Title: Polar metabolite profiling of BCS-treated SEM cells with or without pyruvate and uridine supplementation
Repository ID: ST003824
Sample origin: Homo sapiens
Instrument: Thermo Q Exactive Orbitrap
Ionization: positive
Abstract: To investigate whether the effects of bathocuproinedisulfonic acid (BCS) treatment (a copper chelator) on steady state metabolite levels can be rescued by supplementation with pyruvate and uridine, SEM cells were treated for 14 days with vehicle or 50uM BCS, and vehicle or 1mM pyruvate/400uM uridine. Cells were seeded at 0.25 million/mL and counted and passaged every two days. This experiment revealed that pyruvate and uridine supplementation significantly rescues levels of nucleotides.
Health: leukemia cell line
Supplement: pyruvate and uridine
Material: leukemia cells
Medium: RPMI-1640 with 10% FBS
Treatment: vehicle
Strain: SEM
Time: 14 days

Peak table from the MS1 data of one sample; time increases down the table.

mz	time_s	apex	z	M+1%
263.075	536	2.4e5	-	-
98.984	536	2.3e5	-	-
416.058	536	2.2e5	-	-
400.014	536	2.1e5	-	-
230.078	536	1.8e5	-	-
430.106	536	1.6e5	-	-
458.084	536	1.5e5	-	-
101.016	536	1.3e5	-	-
417.042	536	1.2e5	-	-
167.092	536	7.9e4	-	-
143.154	536	7.5e4	-	-
196.126	536	6.8e4	-	-
173.091	536	6.8e4	-	-
117.076	536	6.6e4	-	-
328.010	536	6.6e4	-	-
88.060	536	6.5e4	-	-
96.044	536	5.5e4	-	-
523.046	537	4.3e5	1	19
398.031	537	3.8e5	-	-
266.086	537	2.9e5	-	-
273.018	537	2.6e5	-	-
389.010	537	2.3e5	-	-
168.011	537	2.2e5	-	-
399.031	537	1.9e5	-	-
214.995	537	1.7e5	-	-
277.102	537	1.6e5	-	-
258.054	537	1.4e5	-	-
180.086	537	1.4e5	-	-
182.027	537	1.4e5	-	-
270.053	537	1.4e5	-	-
610.177	537	1.3e5	-	-
758.072	537	1.3e5	-	-
270.009	537	1.3e5	-	-
412.087	537	1.3e5	-	-
284.096	537	1.2e5	-	-
245.065	537	1.2e5	-	-
111.055	537	1.1e5	-	-
504.552	537	1.1e5	-	-
437.090	537	1.0e5	-	-
287.047	537	7.2e4	-	-
883.087	537	7.0e4	-	-
293.097	539	5.4e5	-	-
773.068	539	5.1e5	1	15
144.982	539	5.0e5	-	-
333.568	539	4.1e5	-	-
190.034	539	3.8e5	-	-
167.048	539	3.8e5	-	-
200.024	539	3.7e5	-	-
275.087	539	3.5e5	-	-
611.080	539	2.9e5	-	-
351.054	539	2.9e5	-	-
626.074	539	2.8e5	-	-
387.034	539	2.5e5	-	-
127.021	539	2.3e5	-	-
253.032	539	2.0e5	-	-
146.980	539	1.9e5	-	-
487.073	539	1.6e5	-	-
84.043	539	1.5e5	-	-
500.054	539	1.4e5	-	-
143.048	539	1.4e5	-	-
158.044	539	1.4e5	-	-
861.106	539	1.4e5	-	-
751.085	539	1.3e5	-	-
567.558	539	1.1e5	-	-
296.096	539	1.1e5	-	-
449.035	539	1.0e5	-	-
207.047	539	8.9e4	-	-
449.049	539	8.8e4	-	-
415.062	539	7.8e4	-	-
452.320	539	7.6e4	-	-
235.153	539	6.4e4	-	-
338.340	540	5.0e5	1	30
142.021	540	5.0e5	-	-
156.029	540	3.8e5	-	-
376.049	540	3.1e5	-	-
108.011	540	2.6e5	-	-
736.095	540	2.4e5	-	-
176.055	540	2.2e5	-	-
128.034	540	2.0e5	-	-
203.066	540	2.0e5	-	-
405.207	540	1.9e5	-	-
350.070	540	1.8e5	-	-
292.113	540	1.7e5	-	-
322.075	540	1.6e5	-	-
195.053	540	1.4e5	-	-
414.058	540	1.1e5	-	-
388.030	540	1.0e5	-	-
465.013	540	9.9e4	-	-
419.108	540	7.6e4	-	-
450.034	540	7.5e4	-	-
127.019	540	7.1e4	-	-
119.045	540	5.5e4	-	-
272.042	542	2.1e5	-	-
247.092	542	2.0e5	-	-
305.057	542	1.7e5	-	-
293.040	542	1.3e5	-	-
115.075	542	7.4e4	-	-
72.080	543	4.2e5	-	-
208.045	543	3.0e5	-	-
206.065	543	2.9e5	-	-
218.065	543	2.0e5	-	-
250.091	543	1.9e5	-	-
393.080	543	1.7e5	-	-
568.054	543	1.3e5	-	-
502.030	543	1.2e5	-	-
302.053	543	8.0e4	-	-
442.044	543	7.9e4	-	-
111.007	545	5.2e5	-	-
395.024	545	3.3e5	-	-
413.036	545	3.2e5	-	-
97.028	545	2.5e5	-	-
146.044	545	2.5e5	-	-
362.019	545	1.7e5	-	-
476.068	545	1.3e5	-	-
233.112	545	1.2e5	-	-
610.083	545	9.7e4	-	-
92.016	546	2.3e5	-	-
374.128	546	2.1e5	-	-
310.038	546	2.0e5	-	-
240.047	546	1.7e5	-	-
112.023	546	1.5e5	-	-
374.039	546	1.4e5	-	-
171.054	546	1.3e5	-	-
215.066	546	1.2e5	-	-
192.045	546	9.5e4	-	-
324.022	546	8.9e4	-	-
146.092	548	5.1e5	-	-
278.086	548	2.9e5	-	-
258.519	548	2.8e5	-	-
182.057	548	2.3e5	-	-
195.069	548	2.2e5	-	-
115.039	548	2.1e5	-	-
485.073	548	2.0e5	-	-
149.117	548	1.5e5	-	-
633.062	548	1.5e5	-	-
744.086	548	1.4e5	-	-
291.081	548	1.4e5	-	-
306.080	548	8.6e4	-	-
367.003	549	5.2e5	-	-
130.041	549	3.7e5	-	-
130.059	549	3.0e5	-	-
391.045	549	1.7e5	-	-
377.027	549	1.7e5	-	-
196.012	549	1.5e5	-	-
508.052	549	1.2e5	-	-
140.034	549	1.2e5	-	-
243.054	549	1.1e5	-	-
459.069	549	1.1e5	-	-
265.103	549	8.0e4	-	-
83.270	549	6.8e4	-	-
147.028	550	5.5e5	-	-
430.062	550	4.2e5	-	-
130.042	550	3.5e5	-	-
386.090	550	2.1e5	-	-
220.081	550	1.9e5	-	-
370.095	550	1.3e5	-	-
85.052	552	3.1e5	-	-
83.060	552	2.7e5	-	-
75.031	552	2.0e5	-	-
79.021	552	9.9e4	-	-
372.544	553	2.1e5	-	-
276.039	553	2.1e5	-	-
507.124	553	2.1e5	-	-
112.039	553	1.8e5	-	-
847.127	553	1.7e5	-	-
125.071	553	1.6e5	-	-
218.995	553	1.5e5	-	-
375.537	553	1.4e5	-	-
200.037	553	1.1e5	-	-
73.789	555	3.8e5	-	-
364.054	555	2.6e5	2	45
172.152	555	1.9e5	-	-
431.560	555	1.9e5	-	-
80.049	555	1.7e5	-	-
73.788	555	1.5e5	-	-
368.047	555	1.4e5	-	-
593.039	555	1.4e5	-	-
377.037	555	1.1e5	-	-
124.039	555	1.1e5	-	-
249.184	555	9.0e4	-	-
478.082	555	7.3e4	-	-
216.062	556	4.9e5	-	-
130.061	556	2.9e5	-	-
414.004	556	2.7e5	-	-
178.122	556	2.1e5	-	-
324.091	556	2.0e5	-	-
588.083	556	1.5e5	-	-
200.068	556	1.4e5	-	-
568.051	556	9.8e4	-	-
566.038	556	8.9e4	-	-
452.319	556	8.5e4	-	-
391.016	558	4.7e5	-	-
321.091	558	4.0e5	-	-
158.154	558	3.8e5	-	-
90.091	558	3.4e5	-	-
301.113	558	3.0e5	-	-
274.103	558	2.6e5	-	-
190.118	558	2.3e5	-	-
259.092	558	2.1e5	-	-
410.071	558	2.0e5	-	-
